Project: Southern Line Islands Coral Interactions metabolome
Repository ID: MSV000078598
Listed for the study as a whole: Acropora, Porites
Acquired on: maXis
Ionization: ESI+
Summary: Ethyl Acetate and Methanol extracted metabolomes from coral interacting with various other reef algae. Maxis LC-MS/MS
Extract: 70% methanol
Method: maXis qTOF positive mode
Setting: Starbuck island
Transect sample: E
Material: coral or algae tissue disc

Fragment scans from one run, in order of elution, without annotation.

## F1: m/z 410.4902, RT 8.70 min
123.122:749|136.087:827|137.096:780|214.254:796|267.177:890|289.121:874|295.143:999|335.144:765|338.164:905|408.448:921

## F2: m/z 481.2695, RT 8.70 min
121.095:422|123.134:440|183.166:431|254.274:605|275.086:477|289.097:577|313.208:467|402.325:431|463.224:440|479.264:999

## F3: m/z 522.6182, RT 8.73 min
109.100:610|119.084:636|123.079:597|233.186:584|311.252:610|339.662:610|369.119:623|479.250:999|481.238:713|490.278:636

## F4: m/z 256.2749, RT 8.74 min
95.084:385|98.096:644|105.072:392|109.100:340|111.110:392|112.110:621|119.086:340|154.155:584|182.184:511|238.251:999

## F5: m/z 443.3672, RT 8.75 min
133.062:691|147.115:661|157.097:676|167.056:676|182.157:808|199.153:691|251.151:705|301.204:823|352.182:999|441.344:661

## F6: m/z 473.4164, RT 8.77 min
116.050:759|172.114:500|236.098:453|251.040:527|305.097:583|361.155:592|401.220:906|401.311:444|438.286:462|471.379:999

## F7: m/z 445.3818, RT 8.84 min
107.086:539|113.059:640|202.094:629|205.123:999|321.209:561|398.085:572|401.332:516|410.499:516|443.311:685|443.347:831

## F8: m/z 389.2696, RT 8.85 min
221.120:687|233.120:952|248.120:702|249.108:718|285.148:687|299.153:858|307.720:718|331.177:733|333.212:718|387.229:999

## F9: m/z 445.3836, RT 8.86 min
107.965:288|121.100:301|123.114:314|175.147:282|215.015:288|233.112:314|275.712:314|289.256:333|354.179:346|443.341:999

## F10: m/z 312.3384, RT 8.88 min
95.003:907|111.081:833|121.097:852|142.060:833|154.951:888|175.068:833|185.007:999|222.130:852|280.128:814|310.311:740

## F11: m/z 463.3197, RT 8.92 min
90.978:433|165.173:471|185.126:490|273.167:480|303.256:480|349.196:567|356.336:509|443.323:480|461.259:999|461.318:807

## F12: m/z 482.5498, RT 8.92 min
109.105:431|151.110:424|181.090:363|220.933:538|254.173:394|254.285:999|292.284:439|415.234:356|464.519:674|465.513:606

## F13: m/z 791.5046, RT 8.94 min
111.043:894|163.156:775|203.185:805|224.102:775|227.109:805|401.907:775|406.296:760|489.243:999|543.290:865|789.507:835

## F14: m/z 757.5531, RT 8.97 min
118.094:765|244.164:713|307.273:726|360.758:674|372.222:869|445.236:688|486.874:713|699.475:713|753.526:765|755.508:999

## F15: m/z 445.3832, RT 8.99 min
107.967:540|133.097:333|175.957:377|179.108:407|181.049:385|193.077:510|237.161:348|303.305:377|387.286:392|443.360:999

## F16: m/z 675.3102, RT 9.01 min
105.056:424|176.144:432|376.245:559|445.029:432|584.237:584|588.279:520|672.496:584|673.449:999|673.494:608|673.585:528

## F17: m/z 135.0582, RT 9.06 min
106.064:524|107.075:218|108.074:173|119.058:251|120.062:89|120.080:234|121.088:999|122.076:173

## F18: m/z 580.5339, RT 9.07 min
137.066:868|153.128:819|189.017:999|261.115:835|310.747:868|349.207:901|443.343:868|523.378:999|544.390:868|577.357:835

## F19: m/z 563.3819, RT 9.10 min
179.071:505|198.082:405|282.320:394|448.261:383|451.245:416|503.330:799|504.326:588|560.392:999|561.311:477|561.395:677

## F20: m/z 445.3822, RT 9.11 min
117.101:630|221.120:657|287.168:807|303.243:657|345.195:698|373.294:712|377.192:630|377.269:630|443.242:657|443.349:999

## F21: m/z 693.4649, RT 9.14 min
372.261:370|425.261:264|595.530:255|633.402:298|635.415:365|647.384:245|662.416:437|673.482:279|691.488:999|693.475:327

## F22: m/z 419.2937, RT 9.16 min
219.103:892|221.055:874|281.016:803|281.063:856|291.159:820|305.138:999|321.213:820|354.270:874|401.288:999|403.217:820

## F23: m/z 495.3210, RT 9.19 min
139.074:899|153.052:999|179.142:629|220.921:561|248.157:617|291.233:561|351.215:741|421.283:584|426.261:617|492.324:809

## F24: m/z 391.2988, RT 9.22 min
122.058:204|139.150:256|149.023:859|178.094:232|197.078:196|206.129:200|234.124:200|379.283:208|389.247:999|389.316:232

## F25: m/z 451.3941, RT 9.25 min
82.059:453|123.114:999|136.110:437|178.990:428|238.014:420|289.149:730|383.250:445|417.261:437|434.252:437|449.299:630

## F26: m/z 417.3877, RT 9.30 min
150.099:477|190.086:433|207.148:548|251.092:433|315.259:442|333.194:460|361.159:415|378.156:486|414.336:619|415.343:999

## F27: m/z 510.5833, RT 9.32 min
254.283:792|255.283:183|258.280:347|282.314:578|283.318:196|286.307:404|492.549:999|493.551:411|508.416:171|508.553:241

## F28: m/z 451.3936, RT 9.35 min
82.052:316|114.091:999|171.002:335|220.103:322|277.145:360|279.155:322|345.975:322|371.869:316|448.299:563|449.343:417

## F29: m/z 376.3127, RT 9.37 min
198.098:827|198.208:810|207.163:775|211.802:793|238.106:775|260.118:930|280.125:793|317.214:844|345.220:862|374.210:999

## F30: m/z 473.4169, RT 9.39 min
109.099:435|172.116:660|177.078:452|289.144:730|347.233:461|360.324:912|413.233:617|471.224:565|471.336:999|471.378:843
